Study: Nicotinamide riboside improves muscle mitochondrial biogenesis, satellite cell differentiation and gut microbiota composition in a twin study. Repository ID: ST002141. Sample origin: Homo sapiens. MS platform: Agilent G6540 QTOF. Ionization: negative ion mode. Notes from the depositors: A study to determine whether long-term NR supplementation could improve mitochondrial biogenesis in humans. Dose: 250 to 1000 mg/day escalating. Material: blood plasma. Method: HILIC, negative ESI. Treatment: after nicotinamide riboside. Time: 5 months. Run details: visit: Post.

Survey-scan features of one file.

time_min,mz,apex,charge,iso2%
11.17,799.000,1.4e3,-,-
11.17,893.002,1.3e3,-,-
11.17,835.004,1.2e3,-,-
11.17,929.010,1.1e3,-,-
11.18,675.000,1.4e3,-,-
11.18,909.004,1.2e3,-,-
11.18,915.005,1.1e3,-,-
11.18,216.992,1.1e3,-,-
11.19,192.990,1.2e3,-,-
11.20,815.004,1.4e3,-,-
11.20,847.002,1.3e3,-,-
11.20,1125.006,1.1e3,-,-
11.20,247.000,1.0e3,-,-
11.21,825.004,1.3e3,-,-
11.21,913.004,1.2e3,-,-
11.21,364.990,1.1e3,-,-
11.21,951.003,1.0e3,-,-
11.22,312.992,1.5e3,-,-
11.22,236.981,1.3e3,-,-
11.22,1045.007,1.0e3,-,-
11.23,623.002,1.4e3,-,-
11.23,837.004,1.4e3,-,-
11.23,791.001,1.3e3,-,-
11.24,769.001,1.5e3,-,-
11.24,759.008,1.3e3,-,-
11.24,877.003,1.2e3,-,-
11.24,182.989,1.1e3,-,-
11.25,957.009,1.4e3,-,-
11.25,807.002,1.3e3,-,-
11.25,763.009,1.2e3,-,-
11.26,631.001,1.5e3,-,-
11.26,328.993,1.4e3,-,-
11.26,879.003,1.2e3,-,-
11.26,254.989,1.1e3,-,-
11.26,1043.009,1.1e3,-,-
11.27,801.003,1.4e3,-,-
11.27,330.992,1.4e3,-,-
11.27,827.002,1.2e3,-,-
11.27,278.987,1.2e3,-,-
11.28,645.001,1.5e3,-,-
11.28,252.989,1.1e3,-,-
11.29,703.000,1.4e3,-,-
11.29,92.007,1.1e3,-,-
11.29,985.014,1.0e3,-,-
11.29,993.009,1.0e3,-,-
11.30,857.001,1.3e3,-,-
11.30,979.005,1.1e3,-,-
11.31,240.988,1.2e3,-,-
11.32,839.002,1.2e3,-,-
11.32,897.006,1.1e3,-,-
11.32,236.986,1.0e3,-,-
11.33,823.002,1.3e3,-,-
11.33,744.991,1.2e3,-,-
11.33,901.003,1.1e3,-,-
11.34,893.004,1.4e3,-,-
11.34,939.002,1.0e3,-,-
11.35,899.005,1.2e3,-,-
11.35,246.992,1.1e3,-,-
11.37,869.001,1.3e3,-,-
11.37,859.002,1.2e3,-,-
11.37,929.006,1.1e3,-,-
11.38,849.000,1.2e3,-,-
11.39,793.002,1.4e3,-,-
11.39,785.001,1.3e3,-,-
11.40,223.001,1.3e3,-,-
11.41,917.007,1.2e3,-,-
11.42,809.003,1.5e3,-,-
11.42,881.002,1.5e3,-,-
11.42,765.002,1.4e3,-,-
11.42,871.003,1.2e3,-,-
11.43,807.003,1.4e3,-,-
11.44,252.985,1.0e3,-,-
11.45,741.001,1.4e3,-,-
11.45,821.003,1.4e3,-,-
11.45,290.992,1.4e3,-,-
11.45,378.990,1.3e3,-,-
11.45,858.991,1.3e3,-,-
11.45,853.007,1.3e3,-,-
11.45,933.003,1.2e3,-,-
11.46,328.991,1.4e3,-,-
11.46,1147.011,1.0e3,-,-
11.47,312.992,1.4e3,-,-
11.47,863.001,1.4e3,-,-
11.47,882.990,1.0e3,-,-
11.48,847.002,1.3e3,-,-
11.48,1089.010,1.0e3,-,-
11.49,809.008,1.3e3,-,-
11.49,701.003,1.3e3,-,-
11.49,817.003,1.3e3,-,-
11.50,637.003,1.5e3,-,-
11.50,252.990,1.2e3,-,-
11.50,897.004,1.0e3,-,-
11.51,781.001,1.4e3,-,-
11.52,751.001,1.5e3,-,-
11.52,761.001,1.4e3,-,-
11.52,799.004,1.3e3,-,-
11.52,849.002,1.3e3,-,-
11.52,865.003,1.2e3,-,-
11.52,254.990,1.2e3,-,-
11.53,841.001,1.4e3,-,-
